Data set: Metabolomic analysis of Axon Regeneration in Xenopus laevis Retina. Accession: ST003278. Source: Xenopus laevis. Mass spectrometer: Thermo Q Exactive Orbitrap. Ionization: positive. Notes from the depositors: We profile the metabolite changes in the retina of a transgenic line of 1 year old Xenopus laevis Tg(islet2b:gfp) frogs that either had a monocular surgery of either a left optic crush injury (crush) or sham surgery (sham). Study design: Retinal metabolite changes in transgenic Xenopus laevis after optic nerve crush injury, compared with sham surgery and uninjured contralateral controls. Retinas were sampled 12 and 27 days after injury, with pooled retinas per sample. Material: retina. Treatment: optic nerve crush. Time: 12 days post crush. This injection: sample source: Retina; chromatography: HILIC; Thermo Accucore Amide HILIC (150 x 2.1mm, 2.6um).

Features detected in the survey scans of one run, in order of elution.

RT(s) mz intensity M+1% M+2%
12 527.2734 7.9e5 38 33
12 342.3358 7.8e5 - -
12 118.0863 7.8e5 - -
12 320.2885 7.6e5 - -
12 296.2940 7.5e5 - -
12 251.1848 7.3e5 - -
12 336.2736 7.1e5 - -
12 318.2786 6.9e5 - -
12 326.2529 6.8e5 - -
12 449.2864 6.8e5 - -
12 155.1540 6.7e5 - -
12 95.0607 6.7e5 - -
12 321.1302 6.7e5 - -
12 615.3256 6.5e5 - -
12 444.3309 6.5e5 27 -
12 330.3147 6.4e5 - -
12 119.1180 6.3e5 - -
12 506.3234 6.2e5 - -
12 296.2425 6.2e5 - -
12 483.2472 6.2e5 - -
12 372.2582 6.2e5 35 -
12 69.0454 6.1e5 - -
12 312.2889 6.1e5 - -
12 240.1800 5.9e5 - -
12 742.4486 5.9e5 - -
12 509.2866 5.9e5 - -
12 708.4879 5.8e5 51 -
12 581.3645 5.6e5 - -
12 130.1590 5.5e5 - -
12 212.1489 5.3e5 - -
12 520.3315 5.3e5 - -
12 338.2602 5.3e5 - -
12 314.3046 5.3e5 - -
12 366.2914 5.2e5 - -
12 405.0523 5.2e5 - -
12 121.0163 5.1e5 - -
12 268.2111 5.1e5 - -
12 516.3885 5.0e5 - -
12 543.2473 4.9e5 - -
12 132.0031 4.9e5 - -
12 368.4242 4.9e5 - -
12 786.4748 4.7e5 - -
12 481.2607 4.6e5 - -
12 115.1231 4.3e5 - -
12 114.1278 4.2e5 - -
12 242.2837 4.1e5 - -
12 208.1175 4.0e5 - -
12 348.3253 3.9e5 - -
12 313.3206 3.9e5 - -
12 173.0782 3.8e5 - -
12 195.1224 3.8e5 - -
12 91.0545 3.7e5 - -
12 389.2500 3.7e5 - -
12 153.1384 3.7e5 - -
12 550.3494 3.7e5 - -
12 111.0918 3.6e5 - -
12 354.2840 3.6e5 - -
12 752.5139 3.5e5 - -
12 81.0453 3.5e5 - -
12 71.0821 3.2e5 - -
12 388.3928 3.2e5 - -
12 123.0791 3.2e5 - -
12 594.3752 3.1e5 - -
12 462.2967 3.1e5 - -
12 659.3516 3.0e5 - -
12 270.3149 2.9e5 - -
12 141.1384 2.8e5 - -
12 720.3533 2.7e5 - -
12 81.9883 2.6e5 - -
12 564.3577 2.5e5 - -
12 676.3292 2.5e5 - -
12 320.2940 2.3e5 - -
12 400.3048 2.3e5 - -
12 703.3779 2.3e5 - -
12 416.2841 2.2e5 - -
12 474.2905 2.2e5 45 -
12 460.3103 2.0e5 - -
12 570.4561 2.0e5 - -
12 604.4405 1.9e5 - -
12 385.2915 1.9e5 - -
12 512.4147 1.9e5 - -
12 600.4665 1.5e5 - -
12 428.3361 1.5e5 - -
12 796.5397 1.5e5 - -
12 504.3365 1.4e5 - -
12 482.4039 1.4e5 - -
12 561.4175 1.3e5 - -
12 460.2749 1.3e5 - -
12 830.5009 1.3e5 - -
14 87.6994 2.2e5 - -
14 87.7006 1.5e5 - -
21 352.1815 1.6e6 22 -
21 279.0926 1.5e6 19 -
21 324.1503 7.9e5 25 -
21 83.0608 7.0e5 - -
21 79.9902 2.3e5 - -
21 87.0921 1.8e5 - -
21 132.1018 1.4e5 - -
25 432.2794 1.8e6 20 -
25 125.1073 1.8e6 - -
